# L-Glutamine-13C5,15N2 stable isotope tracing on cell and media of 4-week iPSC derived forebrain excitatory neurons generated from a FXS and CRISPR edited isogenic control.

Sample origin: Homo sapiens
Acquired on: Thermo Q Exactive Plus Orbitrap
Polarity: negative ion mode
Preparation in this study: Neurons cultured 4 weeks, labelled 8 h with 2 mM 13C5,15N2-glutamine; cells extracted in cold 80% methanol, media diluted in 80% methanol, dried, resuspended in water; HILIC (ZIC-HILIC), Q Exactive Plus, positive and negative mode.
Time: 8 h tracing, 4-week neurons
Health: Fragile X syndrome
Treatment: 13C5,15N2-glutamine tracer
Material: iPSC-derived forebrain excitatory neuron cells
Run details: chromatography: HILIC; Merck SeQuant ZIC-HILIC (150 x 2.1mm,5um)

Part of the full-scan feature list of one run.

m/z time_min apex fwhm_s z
253.121 1.73 1.6e5 17 -
188.065 1.73 1.6e5 13 -
163.050 1.73 1.6e5 9 -
166.025 1.73 1.4e5 10 -
284.127 1.73 1.2e5 17 -
140.034 1.73 1.0e5 9 -
179.057 1.76 5.5e5 17 -
175.098 1.76 1.6e5 19 -
129.045 1.76 1.6e5 24 -
192.041 1.76 1.5e5 17 -
211.062 1.76 1.2e5 12 -
228.100 1.76 1.1e5 6 -
190.062 1.78 2.8e5 19 -
174.086 1.78 1.3e5 13 -
111.019 1.80 9.9e5 17 -
123.019 1.80 9.6e5 17 -
76.003 1.80 9.2e5 10 -
138.030 1.80 9.0e5 17 -
152.046 1.80 8.9e5 17 -
164.046 1.80 8.5e5 19 -
96.008 1.80 7.7e5 17 -
135.030 1.80 7.4e5 17 -
119.060 1.80 7.4e5 23 -
139.050 1.80 6.8e5 17 -
174.078 1.80 6.7e5 19 -
160.062 1.80 6.6e5 17 -
132.019 1.80 6.5e5 16 -
166.061 1.80 6.4e5 19 -
151.050 1.80 6.1e5 16 -
203.093 1.80 6.1e5 23 -
98.035 1.80 5.3e5 10 -
211.073 1.80 5.3e5 17 -
104.024 1.80 5.1e5 16 -
127.050 1.80 5.0e5 19 -
176.082 1.80 4.7e5 19 -
199.073 1.80 4.6e5 17 -
177.041 1.80 4.4e5 16 -
137.046 1.80 4.3e5 10 -
199.062 1.80 4.2e5 17 -
115.050 1.80 3.9e5 19 -
